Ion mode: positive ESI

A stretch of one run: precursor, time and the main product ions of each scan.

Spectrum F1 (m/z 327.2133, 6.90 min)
89.060 | 100
264.108 | 28
182.090 | 27
237.127 | 27
181.075 | 26
294.134 | 26
133.103 | 24
163.983 | 24
262.153 | 24
121.064 | 24

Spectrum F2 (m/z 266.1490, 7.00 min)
85.028 | 100
207.063 | 42
105.033 | 29
85.040 | 16
208.070 | 12
144.101 | 7
123.045 | 7
86.036 | 7
108.042 | 6
92.052 | 5

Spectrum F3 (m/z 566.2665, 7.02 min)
266.115 | 100
264.101 | 29
246.086 | 13
267.120 | 12
253.111 | 11
137.072 | 10
203.082 | 8
248.100 | 6
254.109 | 6
175.083 | 5

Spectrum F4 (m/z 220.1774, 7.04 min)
161.097 | 100
132.994 | 41
163.045 | 34
179.021 | 30
162.098 | 24
135.947 | 22
136.954 | 22
176.987 | 22
105.068 | 19
79.063 | 18

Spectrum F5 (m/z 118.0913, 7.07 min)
118.087 | 100
105.038 | 9
89.037 | 6
110.985 | 5

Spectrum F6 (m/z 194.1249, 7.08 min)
135.045 | 100
133.063 | 50
107.051 | 36
136.055 | 24
125.004 | 17
192.139 | 16
91.053 | 13
124.048 | 11
172.980 | 9
188.922 | 9

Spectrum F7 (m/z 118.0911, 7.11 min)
114.041 | 100
91.049 | 73
97.992 | 47
78.063 | 15

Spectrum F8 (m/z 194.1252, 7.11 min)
135.044 | 100
107.049 | 57
134.069 | 27
133.069 | 24
105.068 | 22
194.121 | 17
135.059 | 14
192.140 | 14
115.052 | 12
90.044 | 11

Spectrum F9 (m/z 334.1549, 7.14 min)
188.072 | 100
118.067 | 15
159.091 | 14
146.062 | 12
225.106 | 9
189.073 | 9
132.083 | 8
309.230 | 6
205.100 | 6
91.055 | 6

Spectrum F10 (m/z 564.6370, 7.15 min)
110.071 | 100
198.095 | 77
235.117 | 77
329.194 | 67
284.158 | 63
171.100 | 60
216.095 | 59
387.202 | 49
86.098 | 43
217.084 | 42

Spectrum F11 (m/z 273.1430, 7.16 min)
226.128 | 100
84.046 | 37
226.115 | 37
155.081 | 35
213.093 | 35
178.080 | 31
237.092 | 29
176.989 | 26
194.083 | 25
91.054 | 24

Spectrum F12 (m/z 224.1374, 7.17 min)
91.055 | 100
165.055 | 74
93.071 | 55
122.068 | 22
121.063 | 21
77.042 | 13
95.057 | 9
104.073 | 8
122.036 | 8
209.015 | 8

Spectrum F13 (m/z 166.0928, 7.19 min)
120.082 | 100
87.045 | 22
149.033 | 21
164.075 | 21
94.065 | 19
97.008 | 17
121.089 | 17
79.001 | 16
107.050 | 16
84.961 | 15

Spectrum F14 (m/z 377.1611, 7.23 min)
243.089 | 100
172.085 | 55
198.067 | 27
216.075 | 25
359.133 | 22
216.086 | 14
244.091 | 13
200.085 | 11
244.101 | 9
190.098 | 9

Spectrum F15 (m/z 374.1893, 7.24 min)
180.080 | 100
208.076 | 60
243.089 | 51
228.104 | 35
186.087 | 27
210.093 | 22
216.078 | 21
209.083 | 16
196.072 | 16
227.089 | 15

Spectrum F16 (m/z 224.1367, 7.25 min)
165.054 | 100
93.071 | 65
121.065 | 57
91.058 | 29
165.074 | 25
119.048 | 19
103.056 | 19
166.049 | 18
92.051 | 15
92.060 | 15

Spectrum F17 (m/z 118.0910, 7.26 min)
106.941 | 100
113.065 | 85
115.055 | 82
75.925 | 71
105.037 | 56
89.941 | 53
99.949 | 47

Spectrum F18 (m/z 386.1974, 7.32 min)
240.114 | 100
241.122 | 21
210.103 | 18
135.078 | 11
134.070 | 8
213.101 | 8
183.092 | 7
265.130 | 6
94.064 | 5
242.125 | 5

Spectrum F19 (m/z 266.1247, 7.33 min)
84.044 | 100
175.088 | 96
92.051 | 81
137.071 | 69
135.055 | 56
203.081 | 42
130.051 | 41
136.065 | 35
248.122 | 33
120.042 | 28

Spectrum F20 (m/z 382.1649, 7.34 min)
257.094 | 100
238.097 | 41
168.084 | 29
240.116 | 27
167.074 | 19
206.085 | 18
258.107 | 18
366.138 | 16
122.062 | 16
364.139 | 15

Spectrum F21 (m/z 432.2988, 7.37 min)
415.256 | 100
415.233 | 30
177.110 | 24
416.256 | 20
221.141 | 16
177.137 | 11
283.170 | 11
327.201 | 11
377.266 | 9
416.311 | 9

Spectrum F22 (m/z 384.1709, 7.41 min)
238.088 | 100
210.094 | 42
165.070 | 40
239.091 | 38
255.115 | 23
183.083 | 16
209.083 | 14
210.112 | 11
191.070 | 11
238.112 | 10

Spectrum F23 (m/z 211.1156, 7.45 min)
151.089 | 100
152.096 | 33
164.106 | 26
169.097 | 26
95.061 | 13
110.061 | 13
93.070 | 12
106.062 | 12
112.037 | 12
152.073 | 12

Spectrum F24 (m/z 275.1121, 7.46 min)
176.985 | 100
184.071 | 24
118.066 | 20
202.998 | 20
227.122 | 20
194.994 | 17
130.977 | 17
196.122 | 15
187.077 | 13
213.100 | 13

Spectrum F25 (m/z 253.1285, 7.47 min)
151.088 | 100
193.097 | 97
211.108 | 24
152.091 | 19
194.099 | 17
175.087 | 8
95.059 | 8
211.125 | 6
169.103 | 5
151.111 | 5

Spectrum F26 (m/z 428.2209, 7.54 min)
184.074 | 100
104.108 | 88
410.194 | 26
184.089 | 22
426.182 | 15
350.927 | 14
410.367 | 13
330.060 | 12
418.654 | 12
236.138 | 11

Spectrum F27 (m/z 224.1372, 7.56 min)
165.058 | 100
93.072 | 48
91.054 | 41
121.065 | 29
222.111 | 9
163.042 | 9
94.074 | 8
119.049 | 8
195.970 | 6
79.053 | 6

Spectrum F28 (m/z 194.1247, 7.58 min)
135.045 | 100
107.050 | 55
135.059 | 24
105.070 | 19
133.065 | 17
134.066 | 12
97.010 | 11
184.952 | 8
192.134 | 8
74.927 | 8

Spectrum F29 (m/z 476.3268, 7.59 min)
459.281 | 100
133.085 | 41
177.113 | 34
460.278 | 14
265.161 | 14
476.324 | 12
309.193 | 10
175.099 | 8
285.116 | 7
351.197 | 6

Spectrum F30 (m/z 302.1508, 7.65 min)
267.118 | 100
267.107 | 44
261.036 | 42
110.074 | 40
115.053 | 36
140.036 | 34
192.147 | 34
264.097 | 31
289.136 | 31
86.104 | 30
